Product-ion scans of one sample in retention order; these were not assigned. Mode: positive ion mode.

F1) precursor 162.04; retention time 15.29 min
57.9351:40 70.0618:44 72.0413:55 73.0277:999 98.9638:78 99.9697:52 115.9657:98 116.0701:458 146.0901:71

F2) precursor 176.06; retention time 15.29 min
93.9009:915 161.1180:999

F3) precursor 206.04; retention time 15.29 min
73.0285:310 124.0827:607 160.0938:689 164.9414:233 189.1158:999

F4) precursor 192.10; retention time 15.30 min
64.9250:393 105.0744:999 110.0626:511

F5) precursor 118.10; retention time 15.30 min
57.9364:68 58.0652:999 59.0728:258 59.9291:133 61.9273:191 71.9266:61 72.9371:126 76.9296:240 76.9389:47 89.9065:51

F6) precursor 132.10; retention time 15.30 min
55.9323:53 61.9265:105 62.9282:999 63.9288:43 90.9012:404 103.9541:321

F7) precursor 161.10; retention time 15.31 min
50.0163:164 57.9355:411 103.0521:78 104.0518:79 118.0410:335 119.0892:168 128.0583:175 145.0761:279 146.0830:187 161.0965:999

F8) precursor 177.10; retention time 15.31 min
57.9341:90 91.0535:129 93.0726:73 94.8997:679 100.9544:85 116.0603:73 126.9648:76 135.9246:999 149.0229:260 159.1184:64

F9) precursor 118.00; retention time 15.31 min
55.9357:39 58.0653:999 59.0712:153 59.9298:88 61.9270:154 72.9360:413 76.9294:263 89.9386:50

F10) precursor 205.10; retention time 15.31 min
67.0513:44 93.0676:52 105.0672:110 121.0333:59 123.0781:999

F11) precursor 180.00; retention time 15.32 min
180.0941:999 180.1490:125 180.1622:125

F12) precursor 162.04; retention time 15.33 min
70.0659:78 72.0457:55 73.0275:999 98.9589:52 99.9696:98 115.9652:42 116.0703:540 144.0674:47 146.0991:94 147.1040:95

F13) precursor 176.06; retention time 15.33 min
92.9006:999 130.0457:645 133.9343:655 134.8949:219 145.0909:681 160.1096:954

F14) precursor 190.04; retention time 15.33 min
131.8977:999

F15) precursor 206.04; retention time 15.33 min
65.0342:377 73.0289:999

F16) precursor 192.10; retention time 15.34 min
104.9522:111 105.9574:223 113.9577:231 132.9035:999

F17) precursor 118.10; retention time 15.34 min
58.0646:999 59.0727:273 59.9294:138 61.9269:109 72.9372:152 76.9319:226 98.9624:44

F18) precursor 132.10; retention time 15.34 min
59.9340:46 61.9293:47 62.9284:999 63.9274:32 90.9049:208 102.9525:40 103.9563:143

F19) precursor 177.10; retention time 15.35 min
57.9322:229 59.9296:183 93.0315:150 94.8983:884 100.9586:130 128.9601:133 131.0884:119 135.9249:999 149.0178:241 149.0264:127

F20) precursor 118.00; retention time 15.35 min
58.0647:999 59.0714:320 59.9317:134 61.9283:167 71.9300:139 72.9347:93 76.9312:154

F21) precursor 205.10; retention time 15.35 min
79.0562:145 117.9645:160 123.0791:999 133.0626:75 149.0225:608 149.1380:40 163.9620:126

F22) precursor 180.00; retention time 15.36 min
180.1735:999

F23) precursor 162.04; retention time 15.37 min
57.9348:135 70.0641:184 73.0279:999 115.9671:70 116.0715:764 126.9657:109 133.0602:121 143.9649:97 144.0699:97 146.0980:117

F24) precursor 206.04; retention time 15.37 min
73.0286:910 88.0749:999

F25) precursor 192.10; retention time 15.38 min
74.0301:999 79.0612:206

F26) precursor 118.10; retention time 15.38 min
55.9334:117 57.9359:40 58.0648:999 59.0731:548 59.9294:151 59.9384:41 61.9285:96 72.9353:210 76.9305:239

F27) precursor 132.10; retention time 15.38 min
61.9294:75 62.9296:999 63.9274:31 72.9321:82 90.9032:419 102.9539:39 103.9491:78 103.9574:180

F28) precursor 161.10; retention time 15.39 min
60.9508:154 84.9595:181 128.0662:390 133.1009:57 145.0823:178 146.0846:357 161.1010:999

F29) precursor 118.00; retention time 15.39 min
57.9338:49 58.0648:999 59.0725:269 59.9287:141 61.9278:246 71.9300:82 72.9360:228 76.9317:345

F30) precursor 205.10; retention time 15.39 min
55.0541:37 117.9566:107 122.9738:109 123.0817:999 148.9912:120 149.0189:166 191.0071:136

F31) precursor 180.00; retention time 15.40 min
108.0850:440 139.0104:999

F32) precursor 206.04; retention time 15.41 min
73.0215:675 73.0296:506 160.1055:999

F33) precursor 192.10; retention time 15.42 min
64.9278:999

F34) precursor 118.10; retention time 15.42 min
55.9333:68 56.0513:61 57.9357:138 58.0650:999 59.0726:260 59.9302:150 61.9299:57 71.9388:184 76.9311:263 89.9328:69

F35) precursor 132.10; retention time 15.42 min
62.9287:999 62.9835:51 90.9025:195 90.9100:61 103.9576:173

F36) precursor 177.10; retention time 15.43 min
59.9318:102 91.0526:125 93.0685:152 94.8989:646 98.9584:140 100.9538:141 101.0581:88 135.9260:999 149.0235:282 177.0995:140

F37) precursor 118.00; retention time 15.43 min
58.0642:999 59.0724:224 59.9298:274 61.9272:66 71.9287:107 72.0799:54 72.9367:175 76.9247:92 76.9354:148

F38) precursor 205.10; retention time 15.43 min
57.9334:242 67.0539:227 81.0661:143 91.0486:284 93.0684:344 98.9710:118 105.0709:122 122.9745:220 123.0796:999 149.0258:121

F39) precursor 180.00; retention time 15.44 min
73.0294:216 97.9395:999

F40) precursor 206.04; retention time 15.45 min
51.9367:579 67.0532:164 73.0263:514 114.0890:429 118.0687:872 123.0723:668 137.9725:942 154.9960:999

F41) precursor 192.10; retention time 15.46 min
101.0567:831 110.0102:867 146.0968:999

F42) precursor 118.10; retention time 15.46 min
58.0653:999 59.0745:246 59.9306:195 61.9264:221 71.9270:101 72.9341:391 76.9334:422

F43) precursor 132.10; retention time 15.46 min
55.9357:63 61.9245:104 62.9280:999 63.9253:30 71.9280:64 90.9025:384 102.9566:77 103.9558:255

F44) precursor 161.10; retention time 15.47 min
57.9330:315 73.9277:178 114.9568:333 115.0529:999 117.0685:336 119.0839:678 133.0921:478 146.0826:644 161.0988:788

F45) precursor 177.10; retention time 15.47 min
57.9332:137 77.0404:101 91.0512:122 94.8997:801 100.9616:103 121.1027:268 135.0780:268 135.1161:134 135.9289:999 149.0233:328

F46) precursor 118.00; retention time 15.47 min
57.9343:119 58.0648:999 59.0740:253 59.9271:115 61.9256:111 72.9353:94 76.9300:190 76.9358:82

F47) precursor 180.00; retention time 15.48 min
106.0622:999

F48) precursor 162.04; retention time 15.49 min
70.0634:159 72.0456:130 73.0283:999 88.0773:51 99.9690:54 106.0730:56 116.0716:784 120.9805:80 144.0734:108

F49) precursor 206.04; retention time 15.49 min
206.0967:999

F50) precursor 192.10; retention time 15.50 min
64.9273:261 92.0566:310 105.9513:999 147.0442:392

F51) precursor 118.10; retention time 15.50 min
58.0648:999 59.0763:208 59.9291:166 61.9267:80 72.9333:38 76.9324:101

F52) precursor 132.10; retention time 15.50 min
62.9283:999 63.9251:59 90.9041:609 103.9562:265 103.9647:75

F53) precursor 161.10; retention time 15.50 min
57.9321:559 84.9601:290 91.0544:300 105.0687:430 119.0870:687 146.0792:380 146.0907:127 161.0967:999

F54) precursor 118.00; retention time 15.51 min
55.9350:51 58.0651:999 59.0729:178 59.9288:176 61.9262:197 72.0775:39 76.9315:352

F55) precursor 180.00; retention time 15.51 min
138.0834:922 161.9647:999

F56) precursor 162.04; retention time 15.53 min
57.9333:102 70.0638:101 72.0416:91 73.0285:999 74.9371:46 99.9683:53 116.0730:394 134.0610:155 134.0790:155

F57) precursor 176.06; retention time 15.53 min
176.1024:999

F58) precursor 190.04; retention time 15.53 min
131.9675:999

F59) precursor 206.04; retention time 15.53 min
102.9433:999

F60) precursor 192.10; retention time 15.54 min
78.0405:999

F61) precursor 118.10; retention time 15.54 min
55.9348:62 58.0650:999 59.0720:323 59.9309:283 61.9271:120 76.9338:158 99.9683:55

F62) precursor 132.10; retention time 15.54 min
61.9270:311 62.9287:999 63.9252:105 90.9024:380 103.9557:336 103.9627:138

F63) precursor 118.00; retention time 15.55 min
58.0646:999 59.0722:247 59.9319:175 61.9247:150 72.9348:102 76.9311:158

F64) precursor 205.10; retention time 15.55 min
67.0526:323 77.0378:69 107.0826:82 123.0793:999

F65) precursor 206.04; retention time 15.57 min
73.0287:999 124.0899:521

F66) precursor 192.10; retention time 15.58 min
192.1049:999 192.1345:555

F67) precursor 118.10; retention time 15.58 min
58.0651:999 59.0722:299 59.9294:328 61.9256:110 76.9311:143

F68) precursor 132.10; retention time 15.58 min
62.9278:999 90.9053:435 103.9525:388

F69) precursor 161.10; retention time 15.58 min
51.0207:464 91.0498:413 105.0673:888 115.0533:929 119.0877:945 131.0588:743 132.0682:497 133.0598:999 133.0954:500 145.0697:522

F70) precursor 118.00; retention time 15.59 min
58.0640:999 59.0721:264 59.9281:101 61.9278:251 72.9358:45 76.9315:264

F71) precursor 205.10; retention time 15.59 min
65.0383:105 93.0351:63 93.0691:158 107.0843:101 123.0793:999 135.1138:171 147.0794:159 149.0236:579 149.0649:80 187.1421:134

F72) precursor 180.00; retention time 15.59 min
73.0263:999

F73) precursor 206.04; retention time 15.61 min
93.0708:865 115.0782:240 124.0886:999

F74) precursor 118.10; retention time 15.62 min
57.9324:275 58.0659:999 59.0727:763 59.9296:279 61.9248:394 72.9362:59 76.9315:181

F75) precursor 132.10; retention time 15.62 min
61.9285:182 62.9286:999 90.9043:524 103.9542:411

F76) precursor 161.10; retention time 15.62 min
51.0245:155 72.9392:92 77.0434:570 105.0672:499 115.0536:813 131.0865:372 133.0633:999 146.0849:654

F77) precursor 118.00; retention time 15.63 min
58.0651:999 59.0712:216 59.9290:92 61.9266:132 71.9297:50 72.9371:51 76.9303:211 89.9444:56

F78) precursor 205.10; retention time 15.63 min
57.0670:102 67.0528:208 79.0553:196 93.0706:115 95.0827:99 107.0818:105 121.1021:373 123.0795:999 135.1191:375 149.0237:211

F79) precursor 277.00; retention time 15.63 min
79.0544:569 107.0840:993 161.1317:406 173.0507:561 177.1214:426 179.1116:999 207.1331:614 221.1508:634 231.0869:486 235.1698:654

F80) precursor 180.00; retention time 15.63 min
180.0985:999 180.1180:500 180.1540:999

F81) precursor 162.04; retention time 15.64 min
70.0654:360 72.0484:60 73.0290:999 98.9613:70 99.9713:164 116.0730:619 130.0693:134 131.0774:107 145.0876:85 146.0959:199

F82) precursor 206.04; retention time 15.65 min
73.0288:999 160.0975:740

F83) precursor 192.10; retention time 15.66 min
64.9277:172 73.0312:729 77.0379:999 79.0527:253 105.0681:146

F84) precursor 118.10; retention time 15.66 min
58.0648:999 59.0717:277 59.9292:143 61.9296:126 71.9293:84 72.9359:105 76.9325:339

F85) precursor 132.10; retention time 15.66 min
55.9348:183 57.0265:46 61.9290:64 62.9284:999 71.9323:52 90.9041:515 103.9555:337

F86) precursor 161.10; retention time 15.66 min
59.9321:145 77.0370:165 91.0556:268 105.0703:320 119.0824:205 131.0523:215 133.0632:720 143.0824:299 146.0807:453 161.0960:999

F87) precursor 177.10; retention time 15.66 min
57.9328:90 59.9313:92 65.0406:96 77.0410:104 91.0574:151 94.8985:659 95.0845:96 107.0803:262 135.9234:999 149.0255:268

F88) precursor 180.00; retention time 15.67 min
81.0722:254 108.0771:735 138.9283:999

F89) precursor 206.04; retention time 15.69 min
57.9349:171 91.0504:644 121.0868:248 123.0823:999 124.0795:251 160.0981:570

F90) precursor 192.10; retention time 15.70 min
56.0546:875 73.0250:999

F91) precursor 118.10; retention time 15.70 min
58.0648:999 59.0741:381 59.9294:115 61.9268:32 61.9316:64 72.9373:58 76.9277:71 76.9329:181

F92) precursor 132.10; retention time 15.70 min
62.9285:999 90.9033:364 103.9562:250

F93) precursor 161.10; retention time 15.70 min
56.9666:208 105.0722:282 118.0623:200 133.0658:212 145.0848:221 146.0826:999

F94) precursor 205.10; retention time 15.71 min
79.0543:170 91.0510:122 93.0683:308 109.1003:267 117.0469:69 121.1003:211 123.0776:999 135.1134:371 149.0193:351

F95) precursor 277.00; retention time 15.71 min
79.0493:130 83.0828:399 93.0656:423 96.9979:863 135.1294:170 195.1242:306 217.8669:431 231.0837:999 235.8472:449

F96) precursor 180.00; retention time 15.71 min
96.8986:946 108.0805:999

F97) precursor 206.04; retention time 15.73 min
55.0591:586 160.0958:999

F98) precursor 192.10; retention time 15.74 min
73.0268:335 78.0419:463 91.0527:999 151.0596:322

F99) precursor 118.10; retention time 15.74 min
55.0559:51 58.0647:999 59.0729:214 59.9292:232 61.9277:146 71.9260:78 72.9348:137 76.9315:234

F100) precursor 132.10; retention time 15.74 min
62.9289:999 65.9266:65 90.8992:50 90.9050:359 103.9559:270

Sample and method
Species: Mus musculus
MS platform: ABI Sciex 5600 TripleTOF
Preparation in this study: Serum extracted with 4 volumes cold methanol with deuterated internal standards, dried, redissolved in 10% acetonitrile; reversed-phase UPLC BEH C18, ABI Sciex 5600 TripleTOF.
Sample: treatment: PCB126; material: serum; genotype: wild type; chromatography: Reversed phase; ACQUITY UPLC BEH C18 (100 x 2.1mm,1.7um)
Study: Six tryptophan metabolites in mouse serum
